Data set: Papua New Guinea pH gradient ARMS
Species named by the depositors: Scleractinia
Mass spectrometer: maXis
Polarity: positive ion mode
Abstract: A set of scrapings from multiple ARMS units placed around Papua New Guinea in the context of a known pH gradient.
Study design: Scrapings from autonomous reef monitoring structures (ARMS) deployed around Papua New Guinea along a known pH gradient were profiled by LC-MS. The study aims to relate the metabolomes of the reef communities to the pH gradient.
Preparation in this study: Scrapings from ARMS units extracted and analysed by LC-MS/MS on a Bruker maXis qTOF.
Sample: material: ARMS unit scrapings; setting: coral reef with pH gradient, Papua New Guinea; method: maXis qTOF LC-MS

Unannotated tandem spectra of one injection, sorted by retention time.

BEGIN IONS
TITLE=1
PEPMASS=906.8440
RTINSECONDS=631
158.962 16
226.950 100
294.935 14
362.926 55
430.911 89
498.900 34
499.895 22
566.885 53
567.874 15
702.857 18
END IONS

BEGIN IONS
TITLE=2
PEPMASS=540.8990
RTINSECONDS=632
129.986 11
158.966 22
197.974 11
200.950 100
243.929 12
265.966 17
268.834 9
463.189 9
538.330 12
539.245 9
END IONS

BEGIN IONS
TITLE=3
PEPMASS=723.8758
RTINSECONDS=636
158.965 29
226.952 100
228.951 21
265.956 22
294.941 29
362.924 39
398.826 21
498.902 33
608.878 28
686.438 24
END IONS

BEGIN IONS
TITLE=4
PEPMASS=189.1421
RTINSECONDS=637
115.051 15
132.078 16
134.095 100
144.086 16
146.095 16
149.120 29
157.078 17
160.121 15
173.103 15
174.122 15
END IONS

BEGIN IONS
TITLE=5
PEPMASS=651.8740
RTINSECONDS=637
135.003 24
158.964 28
175.952 21
200.952 26
226.950 100
242.925 31
243.943 22
265.963 27
310.937 25
430.917 21
END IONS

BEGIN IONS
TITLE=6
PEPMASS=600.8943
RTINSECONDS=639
158.964 29
226.951 100
268.946 19
324.953 16
330.990 15
341.210 14
362.927 60
364.930 18
416.865 15
430.911 69
END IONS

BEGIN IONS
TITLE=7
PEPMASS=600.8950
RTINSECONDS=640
158.964 31
226.953 100
294.935 12
326.915 12
362.925 35
430.909 27
498.898 19
568.390 14
598.388 15
598.890 13
END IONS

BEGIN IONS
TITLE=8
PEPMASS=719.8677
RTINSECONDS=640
158.963 26
200.954 36
226.951 100
242.927 42
243.944 26
312.932 24
375.943 27
447.912 23
472.895 32
494.570 22
END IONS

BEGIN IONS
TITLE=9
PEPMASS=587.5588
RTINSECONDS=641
150.123 47
226.950 100
270.975 59
323.921 51
336.922 55
337.021 46
380.887 61
519.263 52
537.252 45
585.468 47
END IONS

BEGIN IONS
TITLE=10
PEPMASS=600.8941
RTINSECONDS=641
158.962 22
200.947 12
226.826 11
226.951 100
230.934 9
294.939 24
362.925 37
430.915 24
465.228 12
498.904 16
END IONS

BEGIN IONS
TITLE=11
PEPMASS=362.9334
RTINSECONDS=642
90.975 17
102.954 20
158.963 93
226.950 100
227.963 18
230.064 17
232.052 19
242.051 19
295.084 16
361.237 17
END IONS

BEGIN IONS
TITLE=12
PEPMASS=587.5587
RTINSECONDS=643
200.960 69
216.929 59
226.948 100
265.964 78
294.929 53
315.134 67
336.927 80
382.971 60
413.242 65
539.328 68
END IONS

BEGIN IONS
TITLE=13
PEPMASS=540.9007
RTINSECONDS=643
158.963 15
195.991 15
200.952 100
200.993 16
221.972 15
226.951 51
242.919 16
256.992 16
510.342 20
537.534 15
END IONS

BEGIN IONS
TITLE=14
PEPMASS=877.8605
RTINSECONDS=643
158.962 22
226.951 100
310.143 17
336.932 33
404.919 41
470.931 21
472.899 18
494.566 21
540.888 34
702.849 18
END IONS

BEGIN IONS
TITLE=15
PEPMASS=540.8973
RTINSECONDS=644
106.963 19
129.999 27
158.974 27
200.973 100
201.983 20
226.973 37
251.121 15
276.187 16
408.216 17
538.631 19
END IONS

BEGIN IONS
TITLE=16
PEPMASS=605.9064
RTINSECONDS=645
158.976 22
172.128 14
200.969 100
207.123 15
226.979 50
227.083 15
265.992 21
294.967 15
336.962 32
602.535 16
END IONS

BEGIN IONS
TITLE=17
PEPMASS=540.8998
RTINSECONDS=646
54.025 15
130.001 27
140.161 14
158.981 27
200.973 100
226.975 13
265.998 19
271.005 14
397.252 13
538.640 14
END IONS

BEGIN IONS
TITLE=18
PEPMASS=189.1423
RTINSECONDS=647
100.955 15
108.905 16
120.003 17
134.097 100
145.078 14
146.089 14
149.119 68
160.098 15
173.098 15
174.127 19
END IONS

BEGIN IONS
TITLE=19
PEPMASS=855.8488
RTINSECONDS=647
158.974 24
226.954 100
244.948 21
362.937 23
430.916 34
431.035 22
431.076 23
446.904 33
447.905 100
608.877 26
END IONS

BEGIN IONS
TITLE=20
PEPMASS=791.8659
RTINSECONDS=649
226.951 100
311.183 20
313.994 18
336.930 24
362.927 39
366.911 17
430.917 53
494.569 17
558.560 17
634.888 18
END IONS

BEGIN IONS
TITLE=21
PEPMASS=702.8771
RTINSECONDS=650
158.963 13
226.949 100
227.955 4
294.936 14
362.924 33
364.931 4
430.908 14
566.884 5
END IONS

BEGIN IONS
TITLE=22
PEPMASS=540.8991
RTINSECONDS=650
128.953 10
132.987 11
140.961 10
158.961 10
191.026 10
200.950 100
226.950 27
241.101 11
340.363 11
479.285 12
END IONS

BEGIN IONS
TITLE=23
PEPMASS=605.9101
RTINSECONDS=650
129.985 19
158.965 21
158.987 17
200.949 100
226.949 56
227.957 13
265.961 38
294.930 15
336.926 31
337.122 16
END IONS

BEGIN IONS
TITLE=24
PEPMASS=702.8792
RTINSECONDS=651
158.963 12
226.950 100
294.935 6
362.922 17
430.909 13
498.900 4
END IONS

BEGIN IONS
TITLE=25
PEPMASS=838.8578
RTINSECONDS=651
158.959 28
226.950 77
362.923 90
363.918 12
430.914 100
431.914 12
432.930 12
498.893 32
566.879 14
634.890 12
END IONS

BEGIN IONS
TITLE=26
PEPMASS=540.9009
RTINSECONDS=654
173.090 21
200.952 100
201.957 22
226.952 43
265.967 28
268.940 27
336.928 52
404.914 24
447.905 26
451.193 19
END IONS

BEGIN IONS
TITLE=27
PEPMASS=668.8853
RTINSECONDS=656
158.964 26
226.953 100
294.934 16
311.167 15
343.149 16
362.928 50
430.910 40
498.912 26
563.391 15
566.892 41
END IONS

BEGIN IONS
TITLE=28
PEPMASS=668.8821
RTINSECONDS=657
158.966 15
200.956 9
226.952 100
294.940 14
362.927 47
394.922 13
430.916 30
498.903 25
499.022 10
634.881 9
END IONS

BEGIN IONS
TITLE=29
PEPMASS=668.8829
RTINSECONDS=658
226.950 100
294.941 18
306.187 20
362.927 52
430.918 58
431.909 20
498.900 25
499.917 20
566.889 19
665.477 23
END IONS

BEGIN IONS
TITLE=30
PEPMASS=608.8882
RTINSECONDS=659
174.936 23
200.952 100
226.952 44
270.976 22
294.958 27
336.926 66
337.932 23
362.922 25
404.910 35
430.926 30
END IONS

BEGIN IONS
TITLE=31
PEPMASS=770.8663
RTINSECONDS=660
226.952 100
294.939 20
362.927 88
363.931 6
430.913 48
431.918 9
432.922 6
498.900 9
566.891 7
634.869 7
END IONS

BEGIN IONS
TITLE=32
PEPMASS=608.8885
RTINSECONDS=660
158.963 40
200.948 65
226.951 83
336.926 100
362.929 32
401.944 19
404.922 39
469.948 22
472.906 24
607.269 27
END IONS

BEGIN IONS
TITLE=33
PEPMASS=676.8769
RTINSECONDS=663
200.954 38
226.949 46
265.965 38
312.903 20
336.927 100
338.976 21
401.939 22
404.919 72
430.924 24
472.902 38
END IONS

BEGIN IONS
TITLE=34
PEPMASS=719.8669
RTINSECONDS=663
158.965 19
226.951 100
242.931 23
310.919 18
311.935 21
362.927 27
378.927 17
430.907 35
447.925 20
540.905 16
END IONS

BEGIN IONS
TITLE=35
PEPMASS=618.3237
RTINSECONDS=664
226.950 56
281.005 17
329.238 20
333.067 35
334.083 18
401.952 17
521.224 100
522.222 54
523.222 51
524.204 20
END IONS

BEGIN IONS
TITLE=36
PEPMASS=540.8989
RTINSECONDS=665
200.951 100
226.952 31
242.920 16
265.962 17
336.926 44
366.915 12
388.202 11
404.915 19
413.250 11
430.903 12
END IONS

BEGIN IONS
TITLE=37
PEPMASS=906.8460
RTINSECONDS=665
158.961 20
226.952 47
362.926 76
364.925 13
430.915 100
432.923 13
498.898 51
566.884 28
634.883 31
702.881 11
END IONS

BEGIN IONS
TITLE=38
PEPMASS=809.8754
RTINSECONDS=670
158.959 43
200.952 27
226.950 100
242.934 29
265.959 29
336.927 38
362.914 31
401.925 28
401.933 31
404.910 43
END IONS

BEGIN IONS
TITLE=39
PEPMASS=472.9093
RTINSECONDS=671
99.911 12
129.986 12
158.962 17
197.978 14
200.951 100
201.951 14
221.961 13
226.953 48
336.931 11
360.401 16
END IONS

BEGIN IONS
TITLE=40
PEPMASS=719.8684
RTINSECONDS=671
106.946 18
158.963 29
226.948 100
227.955 31
242.925 32
294.933 40
310.922 16
362.928 42
447.901 23
472.902 19
END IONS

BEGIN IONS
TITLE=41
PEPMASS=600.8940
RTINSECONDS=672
158.963 19
200.943 11
226.950 100
294.932 19
339.151 10
362.929 44
364.930 15
430.905 32
498.897 15
552.340 11
END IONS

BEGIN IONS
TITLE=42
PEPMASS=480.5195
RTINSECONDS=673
200.957 31
226.956 100
228.235 34
268.085 34
271.151 41
281.091 33
284.304 34
350.959 41
371.174 46
418.204 31
END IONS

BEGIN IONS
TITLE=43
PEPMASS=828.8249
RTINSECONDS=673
158.965 50
200.954 28
226.950 100
354.891 23
362.932 61
420.888 32
422.875 28
430.914 36
488.871 25
498.906 29
END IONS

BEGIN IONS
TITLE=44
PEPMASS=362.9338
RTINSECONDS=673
90.979 20
122.977 9
149.113 8
158.963 100
159.966 12
225.103 8
226.955 28
230.053 16
232.062 9
305.149 12
END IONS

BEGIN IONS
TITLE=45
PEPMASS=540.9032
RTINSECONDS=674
129.996 19
158.962 34
197.979 20
200.951 100
215.983 17
226.951 41
272.082 18
293.038 19
353.210 18
502.480 27
END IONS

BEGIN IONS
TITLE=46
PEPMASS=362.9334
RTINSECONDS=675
90.977 16
97.026 17
100.936 13
129.986 16
158.964 100
226.944 43
227.960 15
230.056 25
240.058 16
241.244 18
END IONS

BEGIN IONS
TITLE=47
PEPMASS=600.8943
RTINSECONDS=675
158.963 25
200.950 12
226.951 100
227.950 8
228.950 8
294.939 10
362.923 38
430.911 46
498.892 9
566.886 9
END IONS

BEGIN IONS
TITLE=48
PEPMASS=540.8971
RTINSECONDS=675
158.969 24
200.950 100
226.950 32
265.957 36
266.963 24
270.976 18
336.923 38
362.929 30
502.482 50
503.505 23
END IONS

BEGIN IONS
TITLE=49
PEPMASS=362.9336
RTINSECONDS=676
91.976 12
150.120 13
158.964 100
159.963 12
211.021 10
216.040 10
226.953 41
230.065 13
232.065 12
325.365 11
END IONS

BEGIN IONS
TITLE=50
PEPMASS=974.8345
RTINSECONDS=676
158.959 29
226.950 42
362.925 36
430.912 100
494.565 21
495.576 15
498.900 46
566.879 46
634.876 23
702.868 21
END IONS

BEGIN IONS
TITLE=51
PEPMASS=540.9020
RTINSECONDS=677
129.987 26
135.002 15
158.961 15
159.960 13
200.951 100
226.952 28
255.125 13
270.281 17
336.928 13
356.651 14
END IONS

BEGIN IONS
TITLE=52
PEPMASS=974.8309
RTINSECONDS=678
158.965 25
226.948 54
362.925 49
430.910 100
498.898 52
500.898 23
566.887 82
567.871 26
634.867 42
702.862 37
END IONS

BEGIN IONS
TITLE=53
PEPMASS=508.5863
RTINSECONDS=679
158.959 100
226.949 96
232.906 75
243.953 83
292.172 72
293.125 72
298.919 78
426.752 69
506.313 72
506.565 76
END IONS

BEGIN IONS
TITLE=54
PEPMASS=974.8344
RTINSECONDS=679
158.962 16
226.949 44
294.941 20
362.927 37
430.911 100
498.908 46
566.889 42
634.871 34
702.864 17
838.832 17
END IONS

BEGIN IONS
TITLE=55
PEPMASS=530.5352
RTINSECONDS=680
120.004 12
158.962 61
218.923 9
226.949 100
236.936 10
258.907 9
263.125 9
294.939 12
393.290 11
496.318 9
END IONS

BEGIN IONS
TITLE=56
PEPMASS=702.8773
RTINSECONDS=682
158.988 13
226.985 100
227.987 8
294.982 11
362.980 36
430.981 19
END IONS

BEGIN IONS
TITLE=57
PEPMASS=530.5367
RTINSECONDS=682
158.990 42
174.969 10
200.990 11
216.956 9
226.984 100
266.002 9
269.179 9
337.982 12
420.950 11
483.447 10
END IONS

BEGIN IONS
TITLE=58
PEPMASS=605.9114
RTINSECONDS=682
90.989 20
156.972 19
199.014 20
200.984 91
226.985 100
260.242 21
266.000 59
335.233 19
362.977 17
537.425 19
END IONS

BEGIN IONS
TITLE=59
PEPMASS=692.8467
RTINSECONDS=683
130.013 20
158.987 52
200.981 42
216.950 37
226.985 100
266.007 24
352.949 33
362.970 22
364.989 22
443.374 19
END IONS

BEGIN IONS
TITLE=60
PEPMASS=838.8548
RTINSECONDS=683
158.975 16
226.963 51
294.954 18
362.947 51
363.954 8
430.935 100
431.944 10
498.925 27
566.919 13
770.882 6
END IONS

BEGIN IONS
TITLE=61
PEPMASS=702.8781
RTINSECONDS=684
158.972 10
226.963 100
227.965 5
294.955 10
362.944 20
430.938 12
498.926 4
END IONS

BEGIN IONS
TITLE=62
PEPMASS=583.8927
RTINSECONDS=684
135.015 17
158.971 62
174.947 20
175.970 24
197.996 16
226.961 100
228.129 19
243.950 31
265.973 28
510.605 15
END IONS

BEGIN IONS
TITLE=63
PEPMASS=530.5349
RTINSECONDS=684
137.062 18
158.971 37
226.963 100
227.964 22
256.942 18
264.957 20
362.943 34
393.305 32
395.181 21
430.934 41
END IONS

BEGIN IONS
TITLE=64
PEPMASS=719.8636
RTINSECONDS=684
158.969 22
226.960 100
227.964 21
239.964 22
242.937 38
310.938 29
362.947 46
379.935 67
404.954 18
430.936 30
END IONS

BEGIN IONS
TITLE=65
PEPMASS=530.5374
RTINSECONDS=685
120.998 11
145.981 10
157.003 8
158.978 32
226.976 100
241.078 13
243.970 7
325.102 7
362.952 10
482.418 8
END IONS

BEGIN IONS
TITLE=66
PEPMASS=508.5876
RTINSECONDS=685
90.977 69
163.091 52
200.983 76
226.974 100
256.283 53
322.931 51
374.290 76
448.299 58
480.318 83
506.372 89
END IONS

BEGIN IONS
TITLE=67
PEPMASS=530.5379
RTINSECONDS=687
90.994 17
140.165 16
158.992 73
189.118 18
191.105 19
226.994 100
227.035 19
261.155 19
263.173 18
323.099 17
END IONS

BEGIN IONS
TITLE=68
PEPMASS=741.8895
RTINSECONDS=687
200.989 48
226.993 77
266.013 100
336.986 66
363.001 41
381.403 20
402.015 21
448.022 21
472.994 30
540.992 18
END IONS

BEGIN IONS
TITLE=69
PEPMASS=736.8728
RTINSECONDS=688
158.988 41
226.988 100
227.989 20
362.990 32
430.989 37
431.988 13
498.983 33
566.980 29
634.980 16
702.998 16
END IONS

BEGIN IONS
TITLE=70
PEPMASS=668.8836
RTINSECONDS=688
158.991 15
226.988 100
311.196 11
362.989 44
430.983 57
431.991 11
498.986 32
566.981 21
634.652 11
634.973 13
END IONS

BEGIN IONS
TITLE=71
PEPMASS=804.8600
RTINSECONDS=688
226.987 100
227.993 39
267.010 16
362.987 70
430.980 57
498.984 37
523.694 17
566.981 23
600.940 20
770.969 22
END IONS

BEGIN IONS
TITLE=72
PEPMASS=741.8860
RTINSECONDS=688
158.988 46
200.989 52
226.985 100
242.969 21
266.007 62
336.984 60
362.980 27
402.008 40
404.983 26
430.994 29
END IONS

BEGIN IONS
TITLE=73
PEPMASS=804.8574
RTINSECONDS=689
158.985 28
226.984 100
294.976 25
362.979 50
430.979 38
498.974 41
537.979 20
566.955 20
634.968 19
770.957 29
END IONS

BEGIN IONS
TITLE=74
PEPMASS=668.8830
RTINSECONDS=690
158.986 66
200.984 29
226.984 100
265.999 26
362.974 47
363.979 27
430.976 58
498.968 44
566.966 51
567.997 18
END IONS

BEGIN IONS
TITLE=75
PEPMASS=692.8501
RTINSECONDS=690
135.022 17
158.985 46
216.957 25
226.982 100
336.972 30
352.952 22
423.973 16
439.030 16
469.911 17
566.972 16
END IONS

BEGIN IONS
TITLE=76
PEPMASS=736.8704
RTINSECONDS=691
158.989 30
226.979 96
227.012 22
294.980 19
362.965 66
430.966 100
498.961 41
566.951 35
636.969 19
702.940 23
END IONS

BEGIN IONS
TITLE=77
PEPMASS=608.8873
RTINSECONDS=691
200.974 51
201.976 21
226.978 100
265.988 27
336.968 92
362.215 17
362.970 30
401.980 26
404.963 41
430.949 20
END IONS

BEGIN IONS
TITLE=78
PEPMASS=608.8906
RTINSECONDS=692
200.969 78
226.970 88
265.987 38
294.976 16
311.960 16
336.959 100
404.949 16
430.947 18
447.956 16
469.961 21
END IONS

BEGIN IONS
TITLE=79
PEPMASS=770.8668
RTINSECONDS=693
158.974 13
226.966 100
227.971 5
294.961 12
362.952 65
363.957 5
430.942 52
498.930 9
566.932 5
702.905 5
END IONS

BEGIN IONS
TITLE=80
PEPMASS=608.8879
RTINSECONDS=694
200.964 79
226.967 100
266.978 32
268.976 27
294.960 28
336.951 43
362.955 29
404.940 49
447.933 29
472.925 30
END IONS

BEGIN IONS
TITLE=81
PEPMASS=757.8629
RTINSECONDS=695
158.969 36
226.962 100
265.971 27
362.940 65
430.931 49
488.881 29
566.905 22
608.892 31
609.901 35
624.868 30
END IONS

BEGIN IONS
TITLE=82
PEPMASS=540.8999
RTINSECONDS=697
129.988 24
135.003 17
140.146 19
158.967 38
200.957 100
201.949 18
226.954 40
243.943 24
265.963 27
265.986 20
END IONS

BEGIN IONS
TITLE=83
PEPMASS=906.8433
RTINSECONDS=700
158.963 13
226.951 80
294.942 9
362.930 53
363.930 8
430.917 100
498.905 58
566.889 21
634.891 15
702.876 11
END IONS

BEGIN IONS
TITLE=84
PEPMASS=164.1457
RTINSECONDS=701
103.064 12
118.066 11
120.081 29
134.095 62
135.103 100
143.968 11
148.117 30
149.120 22
150.127 28
164.143 26
END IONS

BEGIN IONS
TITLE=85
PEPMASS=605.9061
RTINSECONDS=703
129.993 17
158.972 32
197.986 18
200.965 100
221.990 16
226.963 87
228.969 15
265.981 53
273.118 16
317.937 15
END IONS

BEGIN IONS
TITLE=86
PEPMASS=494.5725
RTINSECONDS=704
129.994 55
151.073 50
226.962 100
242.305 51
292.967 51
357.171 61
381.311 67
382.314 50
385.203 49
492.329 61
END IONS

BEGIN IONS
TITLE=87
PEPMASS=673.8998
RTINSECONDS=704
129.992 22
158.969 30
200.964 88
226.967 75
265.976 100
336.946 45
362.957 21
401.980 25
404.935 34
566.935 31
END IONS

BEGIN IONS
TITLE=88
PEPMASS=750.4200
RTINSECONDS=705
226.972 10
228.974 12
265.978 16
406.990 10
583.950 11
709.450 100
709.758 10
710.453 58
711.448 75
712.458 20
END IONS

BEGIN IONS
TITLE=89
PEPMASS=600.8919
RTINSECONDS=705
158.979 35
226.974 100
240.790 14
362.957 63
363.949 18
364.968 16
430.952 26
432.975 12
498.951 19
566.956 14
END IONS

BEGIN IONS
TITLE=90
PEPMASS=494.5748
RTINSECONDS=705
90.984 79
144.948 86
156.957 67
216.940 74
226.969 69
253.064 79
253.134 95
299.153 91
365.207 100
407.271 75
END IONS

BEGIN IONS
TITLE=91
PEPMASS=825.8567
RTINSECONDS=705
175.970 17
226.973 100
362.963 22
420.953 19
430.950 44
498.949 20
559.952 18
673.953 19
702.931 19
812.895 17
END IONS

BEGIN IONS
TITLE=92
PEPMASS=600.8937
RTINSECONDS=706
158.986 68
200.980 13
226.983 100
296.982 11
329.278 11
335.305 12
362.975 41
430.973 66
498.969 27
566.959 12
END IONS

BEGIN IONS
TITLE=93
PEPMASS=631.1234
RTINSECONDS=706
158.985 19
226.982 100
227.985 5
354.153 5
354.941 4
362.976 19
379.205 4
430.973 5
END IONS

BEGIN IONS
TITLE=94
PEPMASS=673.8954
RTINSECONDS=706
158.986 26
200.981 63
226.981 100
242.964 14
243.978 13
265.995 58
315.273 13
336.969 21
362.982 19
447.960 13
END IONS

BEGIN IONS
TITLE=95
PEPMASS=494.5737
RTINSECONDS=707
158.986 91
160.988 100
214.179 76
218.957 70
226.979 66
266.144 89
286.946 76
322.205 71
357.189 67
402.357 81
END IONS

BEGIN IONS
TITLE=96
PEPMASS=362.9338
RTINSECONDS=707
90.991 39
158.991 100
159.996 14
177.003 21
216.108 13
226.990 46
230.095 21
231.105 23
240.093 17
303.979 12
END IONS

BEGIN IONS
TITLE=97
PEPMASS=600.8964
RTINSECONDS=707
158.987 29
226.988 100
228.994 14
294.998 9
362.992 32
430.984 38
431.996 11
463.080 8
498.976 14
566.991 19
END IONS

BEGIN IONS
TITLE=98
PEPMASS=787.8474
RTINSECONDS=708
158.990 40
226.991 100
243.988 18
266.008 19
269.006 14
362.988 18
430.980 25
447.983 17
515.984 15
731.962 16
END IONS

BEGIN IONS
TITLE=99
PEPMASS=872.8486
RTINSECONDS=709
226.991 100
294.983 25
362.986 60
363.038 24
430.985 31
431.035 20
566.978 31
582.929 20
634.996 21
770.980 46
END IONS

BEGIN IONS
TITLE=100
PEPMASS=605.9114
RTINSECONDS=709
130.009 28
158.989 16
200.985 61
222.007 25
226.987 100
243.983 18
266.009 21
320.917 15
334.016 16
447.984 15
END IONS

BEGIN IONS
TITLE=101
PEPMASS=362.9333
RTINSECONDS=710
90.984 24
158.984 100
187.154 19
226.976 76
230.044 16
230.092 26
232.089 16
305.236 16
361.220 19
361.287 16
END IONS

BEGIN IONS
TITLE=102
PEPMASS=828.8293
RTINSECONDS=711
226.978 100
336.972 23
352.938 35
362.974 56
393.353 22
430.969 54
488.952 22
490.931 23
555.961 21
556.923 20
END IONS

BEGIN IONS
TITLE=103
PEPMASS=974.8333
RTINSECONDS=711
158.974 18
226.969 83
362.955 63
430.948 100
431.954 25
498.938 42
566.937 74
634.917 39
702.918 24
770.937 25
END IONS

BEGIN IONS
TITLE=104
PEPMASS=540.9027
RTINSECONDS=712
129.997 20
134.025 24
158.978 20
175.969 24
200.966 100
226.975 22
242.930 20
265.979 36
270.999 19
384.055 21
END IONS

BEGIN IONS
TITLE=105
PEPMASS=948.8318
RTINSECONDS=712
158.981 15
226.965 100
362.955 14
540.931 17
566.935 16
676.920 14
677.925 16
744.901 17
880.872 14
899.895 13
END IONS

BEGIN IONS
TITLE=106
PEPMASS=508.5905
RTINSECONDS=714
129.987 63
196.997 81
226.953 100
234.906 62
256.304 54
291.171 60
298.927 54
371.160 58
493.262 56
506.329 65
END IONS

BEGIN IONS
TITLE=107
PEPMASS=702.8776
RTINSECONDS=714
158.967 11
226.955 100
294.940 17
362.931 36
430.917 11
498.899 4
END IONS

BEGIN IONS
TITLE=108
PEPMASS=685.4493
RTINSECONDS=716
126.062 9
158.966 12
185.039 9
216.934 10
226.955 29
227.957 9
337.296 9
349.168 11
393.139 11
685.451 100
END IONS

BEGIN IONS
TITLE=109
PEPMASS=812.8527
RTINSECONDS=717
150.130 100
151.137 10
226.956 24
362.934 17
430.923 8
469.937 11
537.929 11
540.899 10
608.889 7
741.889 6
END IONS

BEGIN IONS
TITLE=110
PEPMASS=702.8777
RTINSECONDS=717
158.964 10
226.957 76
294.946 24
362.939 63
363.935 6
430.926 100
431.931 8
498.919 25
566.910 13
634.893 13
END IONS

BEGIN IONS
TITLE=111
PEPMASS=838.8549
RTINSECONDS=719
173.083 47
174.085 10
226.959 82
294.948 22
362.938 77
430.929 100
431.930 16
498.916 49
566.910 16
634.894 11
END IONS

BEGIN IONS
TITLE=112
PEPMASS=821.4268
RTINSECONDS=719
157.090 10
226.957 17
242.932 14
362.939 16
430.933 13
447.903 10
548.941 13
685.456 100
686.465 26
687.464 29
END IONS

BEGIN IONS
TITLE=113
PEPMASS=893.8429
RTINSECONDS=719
226.957 100
234.220 17
235.136 48
362.959 18
431.912 17
469.961 16
556.896 17
624.868 26
685.478 18
838.913 20
END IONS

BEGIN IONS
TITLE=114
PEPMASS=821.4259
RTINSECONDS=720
157.098 11
158.971 10
218.930 10
226.959 18
277.113 10
430.931 23
534.000 14
685.465 100
686.468 83
687.466 12
END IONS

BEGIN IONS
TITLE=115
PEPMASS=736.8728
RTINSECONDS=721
158.971 39
226.963 100
294.963 14
317.249 13
362.942 58
363.952 31
430.927 28
498.927 21
567.892 16
634.901 22
END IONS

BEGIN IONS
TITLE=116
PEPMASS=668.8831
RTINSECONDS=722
158.970 22
226.962 100
228.965 16
294.945 16
362.940 72
406.970 16
430.935 75
433.950 18
498.919 31
566.922 17
END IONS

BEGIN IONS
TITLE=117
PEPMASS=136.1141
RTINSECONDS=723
95.075 6
106.069 31
107.076 10
115.059 7
118.068 17
120.088 47
120.111 7
121.094 100
122.096 7
134.102 17
END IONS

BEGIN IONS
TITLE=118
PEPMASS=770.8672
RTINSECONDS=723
158.974 20
226.965 59
294.957 14
362.945 64
430.937 100
498.927 84
566.922 24
567.918 16
634.914 15
702.896 17
END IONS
